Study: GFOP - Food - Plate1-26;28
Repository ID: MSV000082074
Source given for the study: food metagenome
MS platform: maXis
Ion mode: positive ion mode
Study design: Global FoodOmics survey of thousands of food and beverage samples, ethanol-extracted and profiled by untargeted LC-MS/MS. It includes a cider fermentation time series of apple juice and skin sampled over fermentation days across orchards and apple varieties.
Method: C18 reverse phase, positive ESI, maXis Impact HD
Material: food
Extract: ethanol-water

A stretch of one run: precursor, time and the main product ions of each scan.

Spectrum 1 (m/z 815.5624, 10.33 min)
815.5584 100
184.0746 30
175.1317 4
505.3465 4
621.4119 4
186.1267 3
447.3008 3
563.3831 3
185.0798 3
389.2510 3

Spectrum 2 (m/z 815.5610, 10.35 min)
815.5592 100
184.0752 30
185.0769 6
563.3853 5
117.0922 4
505.3292 4
175.1339 3
284.8114 3
389.2526 3
215.1454 2

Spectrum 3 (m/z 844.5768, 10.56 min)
844.5770 100
679.4530 4
505.3319 4
157.1049 3
795.5463 3
186.1230 3
563.3694 3
621.4091 3
561.3532 3
389.2498 3

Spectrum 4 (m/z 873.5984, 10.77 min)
873.6039 100
117.0933 7
203.0552 6
679.4528 5
365.1085 4
447.2856 4
621.4185 3
737.5008 3
190.9055 3
389.2531 3

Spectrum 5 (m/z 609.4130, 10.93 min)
609.4111 100
203.0535 23
117.0917 12

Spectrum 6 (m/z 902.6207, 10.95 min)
902.6245 100
184.0723 16
734.5747 5
737.4906 5
186.1280 5
563.3763 5
735.5698 4
505.3404 4
782.5669 4
305.9886 4

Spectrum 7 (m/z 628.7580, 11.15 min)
628.7595 100
438.2869 6
505.3425 5
447.2916 5
563.3693 4

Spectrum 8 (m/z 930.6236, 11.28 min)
930.6151 100
184.0731 22
761.5818 6
765.5007 6
760.5811 6
157.1257 5
707.4562 5
533.3337 5
591.3755 5
87.0447 4

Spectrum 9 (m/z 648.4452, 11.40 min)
648.4389 100
447.2957 5
365.1016 5
337.1124 5
380.2466 4
505.3370 4
203.0496 3
264.2738 3
438.2870 3
563.3808 3

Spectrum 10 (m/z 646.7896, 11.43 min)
621.4142 100
389.2521 99
380.2476 95
438.2867 94
505.3428 91
331.2079 78
563.3832 70
447.2988 70
438.7949 69
233.1736 64

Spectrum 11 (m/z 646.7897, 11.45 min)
389.2524 100
467.3036 83
505.3372 73
447.2910 71
409.2688 70
621.4182 55
264.2658 47
632.7581 47
117.0909 46
380.2470 45

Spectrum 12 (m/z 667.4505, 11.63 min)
667.4502 100
481.8124 5
365.1043 5
409.2681 5

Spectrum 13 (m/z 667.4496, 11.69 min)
667.4490 100
651.4314 5
365.1100 4
452.7891 4
651.7783 4
505.3329 3
203.0507 3
87.0444 3
389.2490 3
117.0928 3

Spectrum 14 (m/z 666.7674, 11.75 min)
666.7685 100
621.4130 14
563.3825 13
409.2681 12
438.2891 11
447.2869 10
389.2481 9
467.8043 9
417.2470 8
525.3479 8

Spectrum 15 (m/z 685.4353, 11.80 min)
685.4354 100

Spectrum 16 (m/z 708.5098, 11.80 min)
663.4515 100
607.3917 99
551.3288 86
495.2669 69
608.3969 46
664.4573 42
552.3335 29
496.2689 26
439.2000 13
609.3940 13

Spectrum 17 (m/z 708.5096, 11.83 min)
663.4529 100
607.3896 97
551.3305 93
495.2655 78
664.4565 50
608.3926 43
552.3332 40
496.2701 26
665.4579 12
439.2014 8

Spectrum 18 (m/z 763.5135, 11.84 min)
184.0744 100
101.0722 18
760.5845 10
185.0763 7
761.5893 7
125.0003 3
186.0765 2

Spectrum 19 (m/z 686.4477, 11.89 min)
686.4489 100
452.2803 5
475.2820 4
481.3011 4
539.3525 4
683.4368 3
670.7835 3
671.7854 3

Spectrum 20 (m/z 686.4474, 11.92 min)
686.4500 100
649.4113 5
423.2641 4
475.2881 4
591.3723 4
671.1113 3
359.2045 3
597.3870 3

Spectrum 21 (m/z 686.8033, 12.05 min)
686.8032 100
496.3304 3
563.3719 3
409.2688 3
684.4462 2

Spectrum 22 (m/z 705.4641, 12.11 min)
705.4635 100
690.4677 13
686.8008 11
663.4587 11
690.1286 8
203.0557 7

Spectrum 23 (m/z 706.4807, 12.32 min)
706.4805 100
467.3134 6
525.3478 4
389.2556 4

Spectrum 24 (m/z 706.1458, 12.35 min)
706.1473 100
525.3504 5
496.8385 4

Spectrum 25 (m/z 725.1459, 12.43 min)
725.1446 100
685.4387 15
417.2523 9
706.1492 8
686.4457 8
423.2679 6

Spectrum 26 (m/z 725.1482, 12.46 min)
725.1454 100
685.4399 22
475.2886 9
686.4375 8
452.2876 7
423.2617 6
709.8040 6

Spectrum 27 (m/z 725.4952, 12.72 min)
725.4932 100
685.4326 23
686.4370 11
409.2694 10
